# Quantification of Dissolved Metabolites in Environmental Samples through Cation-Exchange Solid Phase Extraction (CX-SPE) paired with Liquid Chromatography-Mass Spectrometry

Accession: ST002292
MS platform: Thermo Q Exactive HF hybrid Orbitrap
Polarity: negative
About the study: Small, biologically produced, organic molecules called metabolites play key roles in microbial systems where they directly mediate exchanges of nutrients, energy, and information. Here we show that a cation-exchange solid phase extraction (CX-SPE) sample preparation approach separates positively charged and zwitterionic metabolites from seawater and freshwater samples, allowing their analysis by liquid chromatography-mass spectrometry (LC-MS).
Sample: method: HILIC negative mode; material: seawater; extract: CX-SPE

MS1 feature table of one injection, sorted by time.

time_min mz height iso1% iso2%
13.92 118.941 1.0e5 - -
13.92 76.003 6.2e4 - -
13.92 138.030 5.9e4 - -
13.92 107.037 5.7e4 - -
13.92 178.062 5.1e4 - -
13.92 227.114 4.8e4 - -
13.92 179.057 4.8e4 - -
13.92 237.090 4.7e4 - -
13.92 162.078 4.4e4 - -
13.92 176.082 4.4e4 - -
13.92 255.101 4.1e4 - -
13.92 117.091 4.0e4 - -
13.94 101.060 1.8e5 - -
13.94 125.899 7.3e4 - -
13.94 116.939 7.2e4 - -
13.94 197.999 4.6e4 - -
13.99 244.906 1.1e5 - -
13.99 183.491 6.2e4 - -
13.99 416.843 5.2e4 - -
13.99 258.922 4.4e4 - -
14.00 122.035 2.5e5 - -
14.00 114.935 8.2e4 - -
14.00 135.030 6.0e4 - -
14.00 92.032 4.8e4 - -
14.02 90.009 1.4e5 - -
14.02 142.040 4.3e4 - -
14.04 166.957 1.8e5 - -
14.05 214.080 2.4e5 - -
14.07 212.020 6.9e4 - -
14.08 239.990 5.1e4 - -
14.08 61.036 4.6e4 - -
14.10 61.001 2.9e5 - -
14.10 177.981 5.0e4 - -
14.10 109.941 4.9e4 - -
14.14 95.060 4.5e4 - -
14.15 180.981 5.0e4 - -
14.15 158.072 4.8e4 - -
14.20 223.995 8.0e4 - -
14.20 212.132 6.0e4 - -
14.20 370.864 4.1e4 - -
14.24 118.998 2.2e5 - -
14.25 100.490 9.7e4 - -
14.28 114.935 8.0e4 - -
14.30 110.939 8.6e4 - -
14.30 176.046 4.4e4 - -
14.30 237.090 4.0e4 - -
14.32 61.027 7.0e4 - -
14.32 134.894 6.9e4 - -
14.32 384.899 4.0e4 - -
14.33 136.942 1.7e5 - -
14.33 368.926 1.2e5 - -
14.33 168.981 1.1e5 - -
14.33 222.008 9.2e4 - -
14.33 157.086 4.5e4 - -
14.33 132.020 4.4e4 - -
14.35 61.996 2.9e5 - -
14.35 171.983 2.6e5 - -
14.35 328.933 2.4e5 - -
14.35 424.963 1.4e5 - -
14.35 158.975 8.3e4 - -
14.35 474.890 5.0e4 - -
14.35 84.990 3.9e4 - -
14.35 339.201 3.9e4 - -
14.37 149.008 2.9e5 - -
14.37 79.956 2.3e5 - -
14.37 285.965 8.0e4 - -
14.37 468.926 7.7e4 - -
14.37 63.961 4.7e4 - -
14.37 189.041 4.6e4 - -
14.37 364.901 4.4e4 - -
14.38 122.035 2.4e5 - -
14.38 100.986 2.0e5 - -
14.38 156.996 1.5e5 - -
14.38 95.013 1.3e5 - -
14.38 446.945 5.5e4 - -
14.38 99.044 4.0e4 - -
14.38 230.105 3.9e4 - -
14.40 272.884 5.3e4 - -
14.42 374.952 2.0e5 - -
14.42 96.969 1.5e5 - -
14.42 434.898 8.9e4 - -
14.42 452.930 8.6e4 - -
14.42 220.976 8.2e4 - -
14.42 320.936 6.7e4 - -
14.42 212.134 6.4e4 - -
14.43 61.036 7.6e4 - -
14.45 194.906 2.5e5 - -
14.45 114.935 1.0e5 - -
14.45 203.056 6.1e4 - -
14.45 99.925 4.7e4 - -
14.45 98.966 4.1e4 - -
14.46 93.034 2.7e5 - -
14.46 210.059 1.7e5 - -
14.46 138.019 1.4e5 - -
14.48 61.001 3.0e5 - -
14.48 101.023 9.1e4 - -
14.48 312.964 6.6e4 - -
14.51 122.035 2.2e5 - -
14.51 174.078 5.6e4 - -
14.51 158.035 4.7e4 - -
14.51 217.072 4.4e4 - -
14.51 141.066 3.9e4 - -
14.53 182.009 1.2e5 - -
14.53 283.639 9.1e4 - -
14.53 156.056 7.2e4 - -
14.53 211.276 6.5e4 - -
14.53 173.035 4.7e4 - -
14.53 230.105 4.6e4 - -
14.53 135.030 4.6e4 - -
14.53 151.051 4.6e4 - -
14.53 200.057 4.3e4 - -
14.55 212.018 7.9e4 - -
14.55 227.115 4.7e4 - -
14.59 140.071 4.0e4 - -
14.61 204.497 2.8e5 27 -
14.61 141.000 1.5e5 - -
14.61 256.927 8.9e4 - -
14.61 150.962 7.7e4 - -
14.61 198.954 6.7e4 - -
14.61 289.950 5.1e4 - -
14.61 350.870 4.1e4 - -
14.64 107.986 2.5e5 - -
14.64 209.976 6.6e4 - -
14.64 143.071 4.9e4 - -
14.66 210.972 2.6e5 - -
14.66 122.035 2.1e5 - -
14.66 110.969 1.2e5 - -
14.66 287.954 9.4e4 - -
14.66 330.871 7.7e4 - -
14.66 370.864 5.2e4 - -
14.66 366.928 4.9e4 - -
14.66 322.899 4.3e4 - -
14.68 216.934 7.7e4 - -
14.68 151.062 5.0e4 - -
14.68 94.004 4.0e4 - -
14.68 96.987 3.9e4 - -
14.69 89.990 1.2e5 - -
14.69 158.016 4.5e4 - -
14.69 348.917 4.4e4 - -
14.69 222.008 4.4e4 - -
14.71 90.991 5.9e4 - -
14.72 144.056 1.4e5 - -
14.72 116.024 1.1e5 - -
14.72 181.328 8.1e4 36 -
14.72 200.965 7.6e4 - -
14.72 210.079 7.2e4 - -
14.72 190.965 5.8e4 - -
14.72 76.003 5.4e4 - -
14.72 340.931 5.4e4 - -
14.72 186.988 4.7e4 - -
14.72 269.943 4.4e4 - -
14.72 95.060 4.3e4 - -
14.72 252.901 4.2e4 - -
14.74 61.004 6.2e4 - -
14.74 84.027 4.8e4 - -
14.76 224.906 2.2e5 - -
14.76 264.899 1.5e5 - -
14.76 262.954 1.4e5 - -
14.77 90.009 2.4e5 - -
14.77 61.005 5.9e4 - -
14.77 200.057 5.9e4 - -
14.77 159.030 5.5e4 - -
14.77 117.045 4.4e4 - -
14.79 89.013 9.2e4 - -
14.79 300.866 8.5e4 - -
14.79 123.019 5.7e4 - -
14.79 119.061 5.6e4 - -
14.79 135.030 4.8e4 - -
14.79 137.046 4.3e4 - -
14.79 92.032 3.9e4 - -
14.81 260.874 2.0e5 - -
14.81 226.073 6.8e4 - -
14.81 380.823 6.8e4 - -
14.81 169.051 6.2e4 - -
14.81 155.036 6.1e4 - -
14.81 158.072 6.1e4 - -
14.81 196.062 6.1e4 - -
14.81 243.088 5.9e4 - -
14.81 237.089 5.5e4 - -
14.81 199.062 5.4e4 - -
14.81 115.029 5.3e4 - -
14.81 243.100 5.1e4 - -
14.81 143.035 3.9e4 - -
14.82 270.940 1.8e5 - -
14.82 500.773 7.3e4 - -
14.82 402.805 5.6e4 - -
14.82 598.741 4.8e4 - -
14.82 258.921 4.3e4 - -
14.82 146.055 4.3e4 - -
14.84 226.003 9.2e4 - -
14.84 95.983 7.8e4 - -
14.84 160.952 4.0e4 - -
14.85 139.969 8.2e4 - -
14.85 612.830 8.0e4 - -
14.85 576.758 6.1e4 - -
14.85 180.981 5.3e4 - -
14.85 180.077 3.9e4 - -
14.87 218.905 1.2e5 - -
14.87 492.880 1.1e5 - -
14.87 81.952 8.4e4 - -
14.87 61.027 8.2e4 - -
14.87 252.983 7.0e4 - -
14.87 245.971 6.1e4 - -
14.87 336.328 5.1e4 - -
14.89 210.992 2.2e5 - -
14.89 61.017 1.4e5 - -
14.89 114.935 9.1e4 - -
14.89 648.901 8.9e4 - -
14.89 180.942 8.4e4 - -
14.89 227.110 8.2e4 - -
14.89 160.062 5.4e4 - -
14.90 195.927 2.0e5 - -
14.90 308.049 1.9e5 - -
14.90 409.002 1.6e5 - -
14.90 236.938 1.4e5 - -
14.90 254.895 7.5e4 - -
14.90 61.036 5.7e4 - -
14.92 95.951 1.6e5 - -
14.92 314.877 1.5e5 - -
14.92 134.915 1.4e5 - -
14.92 684.972 1.1e5 - -
14.92 230.013 7.9e4 - -
14.92 470.897 5.8e4 - -
14.92 239.106 4.9e4 - -
14.94 120.937 1.8e5 - -
14.94 176.916 1.0e5 - -
14.94 212.132 8.9e4 - -
14.94 69.008 5.4e4 - -
14.95 61.116 2.2e5 - -
14.95 528.951 1.1e5 - -
14.95 804.923 9.4e4 - -
14.95 175.937 9.1e4 - -
14.95 97.207 8.6e4 - -
14.97 233.972 2.2e5 - -
14.97 96.942 1.8e5 - -
14.97 176.933 1.0e5 - -
14.97 96.712 8.6e4 - -
14.97 158.046 6.2e4 - -
14.97 148.112 6.1e4 - -
14.98 96.941 1.9e5 - -
14.98 218.944 8.1e4 - -
15.00 196.976 1.4e5 - -
15.00 288.950 1.3e5 - -
15.00 253.915 1.0e5 - -
15.00 272.922 6.8e4 - -
15.00 338.855 4.4e4 - -
15.02 114.994 2.4e5 - -
15.02 184.991 2.3e5 - -
15.02 185.999 1.1e5 - -
15.02 203.056 1.0e5 - -
15.02 254.912 9.3e4 - -
15.02 138.984 7.1e4 - -
15.02 132.029 7.0e4 - -
15.02 111.008 5.2e4 - -
15.02 330.893 4.5e4 - -
15.02 94.040 4.1e4 - -
15.03 238.891 2.8e5 - -
15.03 336.859 2.4e5 - -
15.03 191.019 1.6e5 - -
15.03 215.997 1.5e5 - -
15.03 358.841 1.5e5 - -
15.03 456.809 1.3e5 - -
15.03 139.006 1.2e5 - -
15.03 210.972 9.5e4 - -
15.03 478.791 8.9e4 - -
15.03 348.903 6.7e4 - -
15.03 576.758 5.4e4 - -
15.03 271.925 5.2e4 - -
15.03 500.773 4.0e4 - -
15.03 330.961 3.9e4 - -
15.05 61.001 2.6e5 - -
15.05 190.965 1.2e5 - -
15.05 598.741 4.7e4 - -
15.07 260.874 2.6e5 - -
15.07 141.000 1.4e5 - -
15.07 61.027 6.3e4 - -
15.07 402.805 5.3e4 - -
15.07 262.954 4.6e4 - -
15.07 522.754 3.9e4 - -
15.08 224.906 2.6e5 - -
15.08 380.823 7.4e4 - -
15.08 140.071 3.9e4 - -
15.10 124.051 2.0e5 - -
15.10 190.073 1.2e5 - -
15.10 366.838 5.1e4 - -
15.10 272.024 4.6e4 - -
15.10 180.077 4.5e4 - -
15.10 92.032 4.3e4 - -
15.10 151.051 4.1e4 - -
15.11 100.039 1.2e5 - -
15.11 202.073 1.1e5 - -
15.11 300.867 9.7e4 - -
15.11 216.089 9.5e4 - -
15.11 185.083 7.7e4 - -
15.11 191.094 6.9e4 - -
15.11 169.051 5.2e4 - -
15.13 235.954 5.5e4 - -
15.13 174.908 4.3e4 - -
15.15 78.918 6.1e4 - -
15.15 237.089 4.0e4 - -
15.16 122.035 2.4e5 - -
15.16 114.019 1.1e5 - -
15.16 76.003 5.0e4 - -
15.16 126.030 4.1e4 - -
15.16 155.036 4.0e4 - -
15.18 264.899 1.5e5 - -
15.18 208.934 1.2e5 - -
15.18 61.017 6.4e4 - -
15.18 154.965 4.1e4 - -
15.18 124.001 3.9e4 - -
15.20 286.913 5.4e4 - -
15.20 210.932 5.4e4 - -
15.20 240.881 4.2e4 - -
15.21 122.035 2.0e5 - -
15.28 330.871 1.1e5 - -
15.28 195.051 5.6e4 - -
15.28 436.835 4.7e4 - -
15.28 223.987 3.9e4 - -
15.30 132.867 5.2e4 - -
15.30 178.934 4.4e4 - -
15.30 116.939 4.2e4 - -
15.33 61.004 4.2e4 - -
15.34 174.954 9.2e4 - -
15.34 114.935 9.0e4 - -
15.34 206.047 8.2e4 - -
15.36 155.946 5.8e4 - -
15.38 122.035 2.9e5 - -
15.38 173.957 1.3e5 - -
15.39 232.925 1.2e5 - -
15.39 125.899 7.2e4 - -
15.39 156.943 4.4e4 - -
15.41 243.993 1.7e5 - -
15.41 61.027 5.3e4 - -
15.41 162.030 4.0e4 - -
15.43 143.035 4.2e4 - -
15.46 112.486 4.5e4 - -
15.48 227.105 6.0e4 - -
15.49 134.894 9.5e4 - -
15.49 99.925 7.9e4 - -
15.49 272.884 5.2e4 - -
15.49 195.906 4.7e4 - -
15.49 79.029 3.9e4 - -
15.49 171.102 3.9e4 - -
15.52 141.000 1.3e5 - -
15.52 134.864 4.5e4 - -
15.54 270.008 8.9e4 - -
15.54 310.878 4.9e4 - -
15.57 400.869 6.6e4 - -
15.57 370.864 5.5e4 - -
15.57 177.041 4.1e4 - -
15.59 61.001 2.5e5 - -
15.59 122.035 2.1e5 - -
15.59 189.040 1.3e5 - -
15.59 334.897 1.0e5 - -
15.61 114.935 9.2e4 - -
15.61 272.019 5.3e4 - -
15.62 173.009 4.8e4 - -
15.64 312.012 6.7e4 - -
15.64 239.140 4.3e4 - -
15.64 180.077 4.1e4 - -
15.69 61.011 4.0e4 - -
15.74 122.035 1.9e5 - -
15.74 195.992 1.8e5 - -
15.74 114.935 8.4e4 - -
15.82 175.024 1.8e5 - -
15.82 126.904 4.1e4 - -
15.89 236.870 8.2e4 - -
15.89 311.169 5.1e4 - -
15.90 162.893 2.8e5 - -
15.90 240.871 2.0e5 - -
15.90 156.894 1.8e5 - -
15.90 108.019 1.8e5 - -
15.90 99.019 1.6e5 - -
15.90 161.893 1.2e5 - -
15.90 158.892 1.2e5 - -
15.90 69.008 8.8e4 - -
15.90 134.894 6.6e4 - -
15.90 154.061 4.5e4 - -
15.90 126.030 4.3e4 - -
15.92 159.893 1.9e5 - -
15.92 200.986 1.5e5 - -
15.92 239.872 8.0e4 - -
15.92 242.873 7.3e4 - -
15.92 99.925 5.1e4 - -
15.92 169.834 4.3e4 - -
15.94 160.892 2.0e5 - -
15.95 237.871 1.4e5 - -
15.95 234.872 1.2e5 - -
15.95 164.895 1.2e5 - -
15.95 316.848 4.8e4 - -
15.95 82.960 4.1e4 - -
15.97 238.870 1.3e5 - -
15.97 101.023 9.2e4 - -
15.99 114.935 8.3e4 - -
16.00 101.060 1.8e5 - -
16.02 161.083 8.3e4 - -
16.02 125.899 7.2e4 - -
16.02 245.972 4.4e4 - -
16.02 148.062 4.1e4 - -
16.04 122.035 3.0e5 9 8
